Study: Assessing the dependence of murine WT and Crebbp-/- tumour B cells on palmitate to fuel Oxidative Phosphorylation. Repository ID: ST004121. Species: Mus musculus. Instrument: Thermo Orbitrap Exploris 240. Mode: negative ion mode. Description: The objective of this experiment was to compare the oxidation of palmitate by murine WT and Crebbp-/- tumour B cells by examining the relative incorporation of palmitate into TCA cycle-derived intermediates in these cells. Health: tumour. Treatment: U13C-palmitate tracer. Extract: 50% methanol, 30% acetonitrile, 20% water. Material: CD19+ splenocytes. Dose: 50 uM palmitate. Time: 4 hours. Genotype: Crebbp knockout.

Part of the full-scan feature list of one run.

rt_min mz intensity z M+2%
6.72 308.010 7.2e4 - -
6.72 415.913 6.4e4 - -
6.72 181.029 6.3e4 - -
6.72 198.077 6.1e4 - -
6.72 577.056 5.3e4 - -
6.72 132.954 4.9e4 - -
6.72 144.067 4.4e4 - -
6.72 175.061 4.3e4 - -
6.72 379.945 4.2e4 - -
6.72 321.987 4.1e4 - -
6.72 239.004 4.1e4 - -
6.72 227.129 4.0e4 - -
6.72 183.066 3.7e4 - -
6.73 417.180 5.1e5 1 34
6.73 134.895 4.6e5 - -
6.73 226.012 2.5e5 - -
6.73 287.912 2.2e5 - -
6.73 140.072 1.4e5 - -
6.73 132.868 1.0e5 - -
6.73 294.993 8.9e4 - -
6.73 173.082 6.7e4 - -
6.73 670.230 6.6e4 - -
6.73 422.159 6.3e4 - -
6.73 728.189 5.6e4 - -
6.73 190.036 5.3e4 - -
6.73 244.023 5.3e4 - -
6.73 241.072 5.1e4 - -
6.73 146.046 4.5e4 - -
6.73 270.898 4.4e4 - -
6.73 103.040 4.2e4 - -
6.73 137.024 4.0e4 - -
6.73 227.004 4.0e4 - -
6.73 172.062 3.9e4 - -
6.73 201.113 3.8e4 - -
6.73 136.863 3.7e4 - -
6.75 215.056 1.8e5 - -
6.75 111.009 1.3e5 - -
6.75 268.901 1.0e5 - -
6.75 134.865 7.1e4 - -
6.75 311.114 6.4e4 - -
6.75 173.829 6.1e4 - -
6.75 216.088 5.7e4 - -
6.75 300.039 5.0e4 - -
6.75 189.077 4.6e4 - -
6.76 284.049 2.1e5 - -
6.76 74.025 2.0e5 - -
6.76 668.233 1.4e5 - -
6.76 310.130 1.2e5 - -
6.76 228.009 9.8e4 - -
6.76 243.087 9.5e4 - -
6.76 293.176 5.9e4 - -
6.76 82.954 5.6e4 - -
6.76 181.062 5.2e4 - -
6.76 456.131 5.0e4 - -
6.76 244.119 4.9e4 - -
6.78 98.025 4.6e5 - -
6.78 245.043 4.5e5 - -
6.78 173.009 2.4e5 - -
6.78 99.009 2.3e5 - -
6.78 174.829 1.0e5 - -
6.78 172.832 9.1e4 - -
6.78 189.132 4.5e4 - -
6.78 221.050 3.9e4 - -
6.79 224.013 3.0e5 - -
6.79 363.023 2.2e5 - -
6.79 370.140 9.8e4 - -
6.79 126.905 9.6e4 - -
6.79 217.054 5.0e4 - -
6.79 176.826 4.2e4 - -
6.81 169.834 3.7e5 - -
6.81 135.971 1.3e5 - -
6.81 239.030 1.1e5 - -
6.81 435.101 7.4e4 - -
6.81 264.005 5.3e4 - -
6.81 167.052 4.9e4 - -
6.82 170.833 5.3e5 - -
6.82 183.082 5.2e5 - -
6.82 287.052 4.1e5 - -
6.82 167.837 4.1e5 - -
6.82 168.836 3.1e5 - -
6.82 172.830 2.6e5 1 29
6.82 207.068 2.2e5 - -
6.82 364.889 2.2e5 - -
6.82 171.832 1.8e5 - -
6.82 255.822 1.0e5 - -
6.82 257.819 9.1e4 - -
6.82 381.085 6.7e4 - -
6.82 286.049 5.2e4 - -
6.82 273.076 4.6e4 - -
6.82 441.000 3.9e4 - -
6.82 190.016 3.8e4 - -
6.84 371.137 3.8e5 1 -
6.84 450.118 5.5e4 - -
6.84 150.112 3.9e4 - -
6.84 239.093 3.7e4 - -
6.86 392.160 2.5e5 1 -
6.86 203.054 1.5e5 - -
6.86 244.067 4.5e4 - -
6.86 125.024 3.9e4 - -
6.86 370.115 3.8e4 - -
6.87 182.075 1.9e5 - -
6.87 166.059 7.3e4 - -
6.87 362.026 5.9e4 - -
6.87 603.248 4.5e4 - -
6.87 243.046 3.9e4 - -
6.87 166.061 3.8e4 - -
6.87 625.230 3.7e4 - -
6.89 351.177 1.1e5 - -
6.89 165.058 1.0e5 - -
6.89 308.057 6.5e4 - -
6.89 178.072 3.7e4 - -
6.95 134.895 2.8e5 - -
6.96 182.075 1.1e5 - -
6.98 170.997 7.5e5 - -
6.98 272.019 1.2e5 - -
6.98 94.030 5.1e4 - -
6.98 380.186 4.9e4 - -
6.98 505.151 4.6e4 - -
7.00 379.138 7.3e4 - -
7.00 167.054 6.9e4 - -
7.00 122.968 5.2e4 - -
7.01 377.142 6.9e5 - -
7.01 167.058 4.2e5 - -
7.01 355.098 3.2e5 1 10
7.01 166.050 6.4e4 - -
7.01 298.914 6.0e4 - -
7.03 168.050 3.7e5 - -
7.03 312.011 1.0e5 - -
7.03 235.954 5.5e4 - -
7.03 527.133 5.4e4 - -
7.03 80.917 4.0e4 - -
7.03 411.090 3.7e4 - -
7.04 343.063 1.5e5 - -
7.04 173.957 1.3e5 1 -
7.04 290.029 1.1e5 - -
7.04 174.955 9.2e4 - -
7.04 240.022 7.0e4 - -
7.04 305.994 6.8e4 - -
7.04 399.124 6.5e4 - -
7.04 491.991 4.8e4 - -
7.04 328.925 4.2e4 - -
7.04 156.943 4.2e4 - -
7.04 169.123 3.9e4 - -
7.06 154.947 2.7e5 - -
7.06 250.037 1.8e5 - -
7.06 421.168 1.5e5 1 -
7.06 470.009 1.0e5 1 -
7.06 165.058 9.7e4 - -
7.06 268.071 9.3e4 - -
7.06 378.146 9.3e4 - -
7.06 366.035 4.7e4 - -
7.06 133.077 4.2e4 - -
7.06 444.199 4.2e4 - -
7.06 264.037 3.9e4 - -
7.06 78.919 3.7e4 - -
7.07 206.047 5.4e5 - -
7.07 118.051 3.7e5 - -
7.07 381.203 1.4e5 - -
7.07 410.042 6.6e4 - -
7.07 266.038 5.9e4 - -
7.07 166.058 5.4e4 - -
7.07 392.031 4.7e4 - -
7.07 220.936 4.0e4 - -
7.09 632.256 1.5e5 1 -
7.09 395.090 6.6e4 - -
7.09 179.035 5.8e4 - -
7.09 164.035 4.4e4 - -
7.12 275.054 1.7e5 - -
7.12 277.051 6.9e4 - -
7.12 272.883 5.6e4 - -
7.12 310.902 3.9e4 - -
7.14 302.073 7.1e4 - -
7.15 211.001 1.5e5 - -
7.15 300.130 1.4e5 - -
7.15 422.089 3.8e4 - -
7.17 165.019 5.6e5 1 -
7.17 358.135 2.1e5 1 -
7.17 292.067 1.7e5 - -
7.17 195.051 1.6e5 - -
7.17 239.077 1.1e5 - -
7.17 540.227 5.4e4 - -
7.17 168.059 4.7e4 - -
7.18 310.078 3.7e5 1 -
7.18 74.025 3.2e5 - -
7.18 259.091 3.0e5 1 -
7.18 329.139 2.5e5 1 -
7.18 307.095 2.4e5 1 16
7.18 369.993 9.3e4 - -
7.18 158.044 6.9e4 - -
7.18 304.135 6.7e4 - -
7.18 294.013 6.5e4 - -
7.18 174.009 5.8e4 - -
7.18 351.108 4.9e4 - -
7.18 518.182 4.7e4 - -
7.18 562.208 4.3e4 - -
7.20 293.016 9.6e4 - -
7.20 329.077 8.0e4 - -
7.20 348.087 3.7e4 - -
7.21 142.999 4.3e4 - -
7.21 270.102 3.7e4 - -
7.23 349.161 1.2e5 - -
7.23 288.058 6.1e4 - -
7.23 623.214 3.9e4 - -
7.25 71.014 2.4e5 - -
7.25 179.056 1.2e5 - -
7.25 390.144 9.4e4 - -
7.25 83.014 5.8e4 - -
7.25 248.058 5.6e4 - -
7.25 601.232 4.4e4 - -
7.25 383.047 4.0e4 - -
7.26 242.052 5.6e4 - -
7.28 113.024 1.1e5 - -
7.28 361.007 7.6e4 - -
7.28 112.988 4.2e4 - -
7.28 265.047 4.1e4 - -
7.29 191.020 5.8e5 - -
7.29 215.033 3.1e5 - -
7.29 217.030 1.1e5 - -
7.29 106.041 1.1e5 - -
7.29 80.012 3.8e4 - -
7.29 168.067 3.8e4 - -
7.31 194.906 7.4e5 - -
7.31 129.019 6.7e5 - -
7.31 116.929 3.4e5 - -
7.31 254.015 2.1e5 - -
7.31 195.906 1.1e5 - -
7.31 272.883 1.0e5 - -
7.31 568.165 5.3e4 - -
7.31 166.051 4.8e4 - -
7.31 166.059 4.3e4 - -
7.31 757.271 3.8e4 - -
7.32 572.080 4.5e5 1 -
7.32 313.051 3.9e5 - -
7.32 546.183 1.8e5 - -
7.32 191.035 7.1e4 - -
7.32 693.180 7.0e4 - -
7.32 353.043 6.1e4 - -
7.32 285.536 5.2e4 - -
7.32 524.139 4.3e4 - -
7.34 375.950 3.1e5 1 16
7.34 482.092 2.5e5 1 -
7.34 403.556 1.1e5 1 -
7.34 299.969 9.8e4 - -
7.34 406.902 5.6e4 - -
7.34 236.005 4.0e4 - -
7.35 607.107 1.8e5 - -
7.35 184.062 1.7e5 - -
7.35 364.092 1.4e5 - -
7.35 164.000 1.4e5 - -
7.35 418.001 1.2e5 - -
7.35 671.198 1.2e5 - -
7.35 808.119 1.1e5 1 29
7.35 298.972 1.0e5 - -
7.35 419.957 8.6e4 - -
7.35 310.997 8.4e4 - -
7.35 629.089 5.9e4 - -
7.35 754.104 3.9e4 - -
7.35 301.023 3.8e4 - -
7.37 460.110 1.8e5 - -
7.37 732.122 1.1e5 1 26
7.37 479.924 8.4e4 - -
7.37 796.213 7.0e4 - -
7.37 197.975 6.8e4 - -
7.37 486.022 4.9e4 - -
7.37 254.103 4.2e4 - -
7.37 306.086 4.2e4 - -
7.39 585.125 5.3e5 1 17
7.39 396.018 9.2e4 - -
7.39 400.950 5.3e4 - -
7.39 254.698 5.0e4 - -
7.40 646.049 2.9e5 1 -
7.40 79.957 2.5e5 - -
7.40 401.946 1.8e5 1 23
7.40 165.058 1.1e5 - -
7.40 329.124 1.0e5 - -
7.40 712.134 7.4e4 - -
7.40 272.007 6.7e4 - -
7.42 521.033 4.3e5 1 -
7.42 771.064 2.3e5 1 32
7.42 374.037 1.1e5 - -
7.42 298.024 1.1e5 - -
7.42 886.085 5.4e4 - -
7.42 250.021 5.2e4 - -
7.42 254.034 4.1e4 - -
7.43 749.081 7.4e5 1 25
7.43 125.011 5.7e5 - -
7.43 874.096 5.2e5 1 31
7.43 835.154 2.6e5 1 31
7.43 125.007 2.1e5 - -
7.43 885.087 4.6e4 - -
7.43 792.118 4.3e4 - -
7.43 793.116 4.2e4 - -
7.43 277.048 3.8e4 - -
7.43 190.016 3.7e4 - -
7.45 854.625 8.9e4 1 -
7.45 811.589 8.9e4 1 -
7.45 341.979 7.6e4 - -
7.45 874.596 6.3e4 - -
7.45 536.997 6.0e4 - -
7.45 855.126 4.2e4 2 -
7.46 316.034 5.4e5 1 7
7.46 300.039 3.0e5 1 -
7.46 896.078 9.8e4 - -
7.46 131.054 7.4e4 - -
7.46 648.044 5.8e4 - -
7.48 710.139 3.0e5 1 -
7.48 411.984 1.1e5 - -
7.48 523.029 8.9e4 - -
7.48 125.004 8.4e4 - -
7.48 130.061 4.9e4 - -
7.48 793.046 4.8e4 - -
7.49 396.006 1.1e5 - -
7.49 506.218 9.6e4 - -
7.49 857.137 9.0e4 - -
7.49 171.006 7.8e4 - -
7.49 668.031 5.3e4 - -
7.49 130.023 4.8e4 - -
7.49 111.045 4.0e4 - -
7.51 304.071 4.1e5 1 -
7.51 174.017 2.9e5 - -
7.51 273.000 1.3e5 - -
7.51 543.015 9.5e4 - -
7.51 286.978 8.5e4 - -
7.51 102.038 4.7e4 - -
7.51 181.998 3.8e4 - -
7.51 818.195 3.7e4 - -
7.52 239.140 2.6e5 - -
7.52 318.096 1.1e5 - -
7.52 505.106 9.5e4 - -
7.52 304.980 8.5e4 - -
7.52 630.121 7.3e4 - -
7.52 386.182 6.6e4 - -
7.52 381.110 5.6e4 - -
7.52 289.002 5.4e4 - -
7.52 527.088 5.3e4 - -
7.52 408.044 4.3e4 - -
7.54 591.179 8.3e4 - -
7.54 310.114 5.7e4 - -
7.54 286.010 4.2e4 - -
7.54 406.902 4.1e4 - -
7.54 484.087 3.8e4 - -
7.55 130.062 2.1e5 - -
7.55 277.059 1.8e5 - -
7.55 546.183 1.1e5 - -
7.55 693.180 5.4e4 - -
7.57 152.044 4.2e4 - -
7.57 390.144 4.1e4 - -
7.57 217.030 4.0e4 - -
7.59 313.051 3.5e5 1 10
7.59 341.150 2.0e5 - -
7.59 319.106 8.5e4 - -
7.59 488.146 6.4e4 - -
7.59 353.043 5.7e4 - -
7.59 229.972 4.7e4 - -
7.59 328.155 4.1e4 - -
7.60 116.929 5.3e5 - -
7.60 117.929 5.4e4 - -
7.60 143.916 4.1e4 - -
7.62 168.043 5.7e4 - -
7.62 166.058 3.9e4 - -
7.63 266.038 3.9e4 - -
7.65 170.997 6.8e5 - -
7.65 208.935 6.0e4 - -
7.65 290.029 5.9e4 - -
7.65 444.199 4.9e4 - -
7.65 524.139 3.7e4 - -
7.66 377.142 3.0e5 1 9
7.66 421.168 7.3e4 - -
7.66 268.071 6.5e4 - -
7.66 312.011 5.8e4 - -
7.66 122.968 5.6e4 - -
7.66 167.054 4.6e4 - -
7.68 206.047 3.7e5 1 -
7.68 154.947 2.4e5 - -
7.68 232.925 1.6e5 - -
7.68 355.098 1.5e5 - -
7.68 173.957 1.1e5 - -
7.68 174.955 9.1e4 - -
7.68 343.063 7.0e4 - -
7.68 297.056 6.2e4 - -
7.68 258.921 6.1e4 - -
7.68 156.943 5.6e4 - -
7.68 305.994 5.5e4 - -
7.68 240.022 5.2e4 - -
7.68 632.256 4.5e4 - -
7.69 281.978 1.5e5 - -
7.69 108.013 1.3e5 - -
7.69 250.037 1.2e5 - -
7.69 319.100 9.4e4 - -
7.69 276.932 8.4e4 - -
7.69 272.019 7.1e4 - -
7.69 243.028 5.6e4 - -
7.69 235.954 5.0e4 - -
7.71 198.954 8.5e4 - -
7.71 470.009 4.4e4 - -
7.73 168.050 2.2e5 - -
7.73 276.064 1.0e5 - -
7.73 356.087 9.3e4 - -
7.73 325.125 6.9e4 - -
7.74 207.036 1.6e5 - -
